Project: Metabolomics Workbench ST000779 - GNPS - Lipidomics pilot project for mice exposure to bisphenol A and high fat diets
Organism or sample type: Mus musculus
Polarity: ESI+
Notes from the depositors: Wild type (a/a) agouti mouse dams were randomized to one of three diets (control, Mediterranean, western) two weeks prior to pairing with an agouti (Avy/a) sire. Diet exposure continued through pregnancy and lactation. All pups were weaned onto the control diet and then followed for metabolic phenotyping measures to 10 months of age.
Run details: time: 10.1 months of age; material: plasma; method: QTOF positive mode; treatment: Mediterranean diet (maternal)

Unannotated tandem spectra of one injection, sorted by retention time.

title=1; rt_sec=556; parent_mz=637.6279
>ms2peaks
619.6569[17]
619.6014[56]
369.3947[7]
367.3361[100]
367.2191[4]
366.1922[4]
339.2910[41]
313.2729[9]
296.3021[3]
269.3058[7]
268.3003[12]
255.2079[4]
247.2441[3]
241.1980[3]
215.1825[3]
199.1517[3]
187.1478[3]
185.1309[3]
173.1316[3]
159.1163[7]
145.1007[5]
57.0725[3]

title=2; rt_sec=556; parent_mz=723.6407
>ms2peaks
723.6425[35]
720.6472[3]
720.5906[39]
701.6633[15]
701.6025[22]
701.5472[30]
701.4973[4]
687.5675[69]
637.6697[3]
637.6090[10]
619.6656[2]
619.5956[2]
579.5325[7]
370.3531[4]
369.3502[100]
335.2214[3]
319.2242[2]
317.2107[3]
259.2446[2]
215.1763[2]
161.1319[3]
59.0637[8]

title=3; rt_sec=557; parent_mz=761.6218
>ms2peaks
737.7304[2]
737.5872[100]
725.5640[40]
723.6372[4]
720.5914[6]
702.5806[3]
701.5660[2]
687.5658[4]
676.5869[4]
369.2370[3]
185.0759[3]
184.0728[18]
59.0634[10]

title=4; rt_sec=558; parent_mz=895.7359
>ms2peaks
895.7343[100]
810.5948[1]
769.6240[32]
769.5118[1]
761.6046[25]
737.5903[2]
725.5615[1]
701.6697[1]
701.5999[2]
639.5046[1]
615.4882[1]
613.4832[2]
599.4991[1]

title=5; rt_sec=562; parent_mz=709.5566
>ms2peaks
709.5531[100]
707.3115[1]
685.5517[13]
650.6132[2]
341.2095[12]
317.2100[1]

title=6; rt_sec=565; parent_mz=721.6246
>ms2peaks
721.6234[100]
719.3416[1]
689.6030[34]
624.6279[5]
580.5386[1]
451.2185[1]
59.0640[7]

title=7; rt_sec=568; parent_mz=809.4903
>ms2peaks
809.4890[98]
795.6279[100]
777.6231[4]
763.6038[3]
750.5130[3]
626.5222[2]
615.1827[2]
578.5225[2]
435.4556[4]
197.0808[11]
184.0731[6]

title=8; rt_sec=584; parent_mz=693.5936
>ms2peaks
693.5947[100]
676.7080[1]
676.5720[2]
633.1760[2]
369.3530[1]
367.3358[36]
367.2916[1]
367.2030[2]
309.0422[1]
261.2591[1]
255.2108[1]
59.0638[11]

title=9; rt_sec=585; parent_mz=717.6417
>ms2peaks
717.6376[100]
712.6801[2]
712.5726[71]
677.6442[63]
617.1802[2]
411.3835[3]
344.2287[1]
343.2270[2]
341.3042[2]

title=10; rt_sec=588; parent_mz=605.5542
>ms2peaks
605.5475[63]
429.3718[100]
411.3634[3]
411.0453[15]
217.0177[19]
205.1224[3]
191.1064[3]
165.0906[11]

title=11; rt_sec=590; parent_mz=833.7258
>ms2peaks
833.7352[34]
818.7205[52]
801.6992[4]
601.5217[13]
575.5058[17]
573.4871[32]
547.4723[100]
545.4594[5]
521.4559[39]
519.4406[24]
237.2216[2]
59.0639[3]

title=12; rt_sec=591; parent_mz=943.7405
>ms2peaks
943.7491[97]
933.7717[35]
933.6413[10]
926.7697[3]
923.7089[100]
604.5363[2]
578.5225[3]

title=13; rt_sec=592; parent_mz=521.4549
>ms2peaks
521.4541[100]
195.0423[2]
183.1705[3]
109.1031[1]
95.0846[2]
93.0735[2]
85.1056[1]
83.0858[1]
81.0688[2]
69.0723[2]
67.0590[3]
59.0643[1]
57.0734[2]
55.0614[2]

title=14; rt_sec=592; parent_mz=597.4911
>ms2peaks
597.4885[57]
521.4539[100]
521.2662[10]

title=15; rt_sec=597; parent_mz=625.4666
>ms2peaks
625.4693[19]
573.4879[100]
303.1804[3]
285.1690[4]

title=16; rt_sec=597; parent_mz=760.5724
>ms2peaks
760.5826[88]
625.5107[19]
625.4655[35]
573.4873[100]
303.1809[8]
285.1710[2]
237.0932[4]
184.0730[26]

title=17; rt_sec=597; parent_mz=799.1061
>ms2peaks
799.1046[13]
781.0864[4]
760.5847[69]
625.5120[6]
625.4715[10]
605.0750[32]
587.0579[7]
573.4875[42]
411.0469[100]
393.0360[3]
303.1797[2]
217.0176[57]
184.0722[13]

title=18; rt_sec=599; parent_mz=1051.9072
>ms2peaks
1051.9163[100]
1033.9218[1]
920.7700[28]
903.7448[6]
885.7305[1]
795.6748[2]
769.6572[1]
649.5238[4]
625.5219[3]
623.5020[15]
621.4883[3]
601.5179[3]
599.5034[27]
597.4942[1]
575.5033[2]
573.4872[10]
339.2916[1]
337.2739[3]
287.2368[1]
269.2256[1]
203.1792[1]
184.0732[16]

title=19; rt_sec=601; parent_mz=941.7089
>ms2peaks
941.7006[56]
937.7974[100]
937.7272[3]
925.7232[2]
639.4943[4]
578.5220[5]
577.5176[3]
325.2117[2]

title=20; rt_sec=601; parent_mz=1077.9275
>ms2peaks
1077.9325[100]
1059.9395[5]
961.7999[31]
961.6863[5]
941.8019[1]
941.7024[2]
937.8021[1]
903.7356[2]
901.7314[3]
876.7155[5]
795.6727[2]
184.0731[12]

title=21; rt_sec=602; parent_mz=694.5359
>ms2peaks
694.5448[5]
677.5818[3]
649.5161[24]
599.5016[100]
579.5330[27]
575.5021[20]

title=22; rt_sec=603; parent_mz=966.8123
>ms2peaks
966.8105[43]
844.7411[100]
827.7094[5]
603.5352[4]
599.4999[4]
577.5181[82]
575.5038[15]
573.4865[4]
571.4707[28]
549.4909[2]
547.4728[4]
545.4536[16]
523.4695[13]
313.2765[2]

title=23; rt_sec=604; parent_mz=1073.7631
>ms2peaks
1073.7704[20]
978.8450[29]
978.7558[100]
975.7366[86]
970.7903[13]
195.0347[25]

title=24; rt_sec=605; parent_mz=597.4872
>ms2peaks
597.4870[17]
549.4874[100]
547.4739[12]

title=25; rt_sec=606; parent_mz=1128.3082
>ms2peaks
1128.3142[45]
971.7872[73]
954.7603[4]
951.7429[100]
698.5289[3]
647.4995[4]
626.5227[8]
625.5182[5]
624.5078[10]
623.5055[7]
429.0869[4]
355.0680[4]

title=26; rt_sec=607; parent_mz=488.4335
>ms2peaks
471.3360[4]
445.3690[100]
430.3806[10]
428.3655[2]
427.3626[12]
417.3736[9]
403.3579[2]
399.3628[4]
385.3480[5]
307.3000[12]
289.2909[6]
193.0853[3]
165.0915[4]
151.0750[2]

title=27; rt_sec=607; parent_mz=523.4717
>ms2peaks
523.4723[35]
488.4233[6]
488.3586[3]
471.3344[6]
445.3674[100]
443.9572[2]
430.3812[28]
427.3539[17]
417.3735[17]
399.3642[8]
385.3434[5]
371.2903[3]
359.2040[3]
307.3007[8]
289.2925[7]
195.0323[2]
165.0923[5]

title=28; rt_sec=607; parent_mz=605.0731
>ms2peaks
573.4875[100]
411.0465[12]
217.0167[13]

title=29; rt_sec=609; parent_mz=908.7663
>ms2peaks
908.7631[59]
890.8304[55]
890.7323[3]
887.7794[100]
884.7703[20]
877.7237[53]
604.6031[2]
601.5226[2]
587.5017[3]
586.5930[10]
585.4925[2]
575.5027[3]
563.5025[6]
264.2689[10]

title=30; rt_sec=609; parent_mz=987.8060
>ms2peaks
987.8105[5]
922.7867[12]
905.7551[11]
902.7329[3]
651.5369[2]
625.5184[30]
623.5046[29]
603.5363[4]
601.5190[100]
599.5027[4]
575.5040[6]
339.2914[10]
337.2743[9]
287.2375[4]
269.2267[5]
265.2545[2]
203.1800[4]
